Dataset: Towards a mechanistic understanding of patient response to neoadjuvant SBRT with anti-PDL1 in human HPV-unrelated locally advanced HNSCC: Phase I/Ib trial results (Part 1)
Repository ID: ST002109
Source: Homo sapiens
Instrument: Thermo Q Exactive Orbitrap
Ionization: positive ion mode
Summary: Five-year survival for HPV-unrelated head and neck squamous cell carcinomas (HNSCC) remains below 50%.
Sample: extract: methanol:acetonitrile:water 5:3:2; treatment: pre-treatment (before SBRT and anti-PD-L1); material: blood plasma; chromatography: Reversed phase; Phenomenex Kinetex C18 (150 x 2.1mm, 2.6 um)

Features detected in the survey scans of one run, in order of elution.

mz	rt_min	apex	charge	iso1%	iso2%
115.039	2.89	7.2e3	-	-	-
256.263	2.90	1.0e5	1	19	-
100.113	2.90	1.1e4	-	-	-
99.019	2.90	7.6e3	-	-	-
798.539	2.90	1.7e4	-	-	-
783.068	2.90	9.8e3	-	-	-
146.117	2.91	3.3e4	-	-	-
121.975	2.91	1.3e4	-	-	-
480.308	2.91	1.1e4	-	-	-
752.557	2.91	1.1e4	-	-	-
150.128	2.91	1.0e4	-	-	-
282.279	2.91	1.2e5	1	17	-
281.165	2.91	9.9e3	-	-	-
151.069	2.91	7.9e3	-	-	-
108.081	2.92	1.7e4	-	-	-
170.096	2.92	1.2e4	-	-	-
148.074	2.92	1.1e4	-	-	-
269.211	2.92	1.1e4	-	-	-
123.069	2.92	9.1e3	-	-	-
555.176	2.92	8.5e3	-	-	-
113.060	2.93	5.0e4	-	-	-
150.077	2.93	9.9e3	-	-	-
130.098	2.93	9.7e3	-	-	-
85.062	2.93	8.7e3	-	-	-
391.284	2.93	8.3e3	-	-	-
469.389	2.93	1.2e4	-	-	-
121.040	2.93	8.6e3	-	-	-
612.167	2.94	7.5e3	-	-	-
87.056	2.95	1.1e5	-	-	-
158.081	2.95	1.3e4	-	-	-
70.041	2.95	1.2e4	-	-	-
82.639	2.95	1.2e4	-	-	-
248.059	2.95	1.1e4	-	-	-
236.114	2.95	1.0e4	-	-	-
155.118	2.95	9.2e3	-	-	-
186.131	2.95	9.1e3	-	-	-
268.104	2.95	8.2e4	1	14	-
264.090	2.95	2.0e4	-	-	-
206.067	2.95	1.1e4	-	-	-
149.090	2.95	1.0e4	-	-	-
